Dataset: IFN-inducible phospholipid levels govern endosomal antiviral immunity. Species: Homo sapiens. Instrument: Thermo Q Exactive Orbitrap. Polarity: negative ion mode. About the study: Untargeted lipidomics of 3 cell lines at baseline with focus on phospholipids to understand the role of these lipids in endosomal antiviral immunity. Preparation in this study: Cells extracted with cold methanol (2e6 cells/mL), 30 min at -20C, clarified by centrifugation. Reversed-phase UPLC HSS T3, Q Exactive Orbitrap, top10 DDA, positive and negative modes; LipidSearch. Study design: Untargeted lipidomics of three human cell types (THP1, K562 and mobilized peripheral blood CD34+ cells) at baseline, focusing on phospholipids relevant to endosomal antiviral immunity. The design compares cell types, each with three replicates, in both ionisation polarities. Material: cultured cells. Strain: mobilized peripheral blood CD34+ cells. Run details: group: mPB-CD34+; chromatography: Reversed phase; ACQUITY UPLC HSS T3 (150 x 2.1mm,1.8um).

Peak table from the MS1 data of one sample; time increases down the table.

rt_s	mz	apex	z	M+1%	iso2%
967	304.941	5.7e3	-	-	-
967	174.041	4.6e3	-	-	-
967	311.170	3.8e3	-	-	-
967	302.918	5.7e3	-	-	-
967	180.078	4.4e3	-	-	-
967	285.208	3.9e3	-	-	-
967	204.971	8.0e3	-	-	-
967	270.093	4.7e3	-	-	-
967	189.078	3.8e3	-	-	-
968	150.067	1.8e4	-	-	-
968	250.146	3.9e3	-	-	-
969	153.103	1.7e4	-	-	-
969	220.110	4.0e3	-	-	-
969	215.094	3.9e3	-	-	-
970	255.074	1.6e4	-	-	-
970	1465.969	3.9e3	-	-	-
970	193.110	3.9e3	-	-	-
970	368.978	3.7e3	-	-	-
971	269.177	4.5e3	-	-	-
971	243.125	3.8e3	-	-	-
972	295.265	4.0e3	-	-	-
972	248.141	4.0e3	-	-	-
972	1380.996	3.8e3	-	-	-
972	255.248	5.1e3	-	-	-
973	150.067	2.1e4	-	-	-
973	154.928	5.4e3	-	-	-
973	170.118	3.9e3	-	-	-
973	169.062	4.9e3	-	-	-
973	197.130	4.5e3	-	-	-
973	166.993	3.7e3	-	-	-
974	195.139	4.2e3	-	-	-
975	286.975	6.3e3	-	-	-
975	373.012	4.2e3	-	-	-
975	211.145	3.7e3	-	-	-
976	162.902	4.4e3	-	-	-
977	338.837	4.1e3	-	-	-
977	339.328	3.7e3	-	-	-
978	209.155	3.7e3	-	-	-
979	331.001	4.4e3	-	-	-
979	156.894	3.4e4	-	-	-
980	158.893	2.0e4	-	-	-
981	255.247	5.2e3	-	-	-
981	270.093	4.6e3	-	-	-
981	192.078	4.3e3	-	-	-
981	440.949	4.2e3	-	-	-
982	154.062	3.9e3	-	-	-
982	174.041	3.7e3	-	-	-
983	257.213	4.0e3	-	-	-
983	308.994	4.7e3	-	-	-
983	210.125	4.0e3	-	-	-
983	225.114	3.9e3	-	-	-
983	384.177	3.8e3	-	-	-
984	154.098	4.8e3	-	-	-
984	249.150	4.1e3	-	-	-
984	171.027	3.8e3	-	-	-
985	463.014	3.7e3	-	-	-
987	251.115	4.0e3	-	-	-
988	205.160	3.9e3	-	-	-
989	280.238	4.6e3	-	-	-
990	237.187	3.8e3	-	-	-
991	224.141	4.4e3	-	-	-
991	331.001	3.7e3	-	-	-
993	255.248	5.6e3	-	-	-
993	283.030	3.8e3	-	-	-
994	311.170	4.2e3	-	-	-
996	221.082	4.1e3	-	-	-
996	204.114	4.8e3	-	-	-
996	1365.976	4.2e3	-	-	-
997	459.919	4.1e3	-	-	-
997	469.031	4.1e3	-	-	-
997	158.893	1.3e4	-	-	-
997	256.201	4.0e3	-	-	-
998	1165.989	4.5e3	-	-	-
999	150.067	2.1e4	-	-	-
999	192.078	4.0e3	-	-	-
999	231.135	3.8e3	-	-	-
1000	283.257	3.8e3	-	-	-
1001	250.121	3.8e3	-	-	-
1002	286.975	5.0e3	-	-	-
1002	317.891	3.9e3	-	-	-
1003	1265.984	5.4e3	-	-	-
1007	158.893	1.0e4	-	-	-
1007	258.902	3.9e3	-	-	-
1007	165.055	4.1e3	-	-	-
1010	158.893	1.3e4	-	-	-
1010	384.178	4.5e3	-	-	-
1010	175.029	4.2e3	-	-	-
1010	458.922	3.7e3	-	-	-
1017	400.979	4.1e3	-	-	-
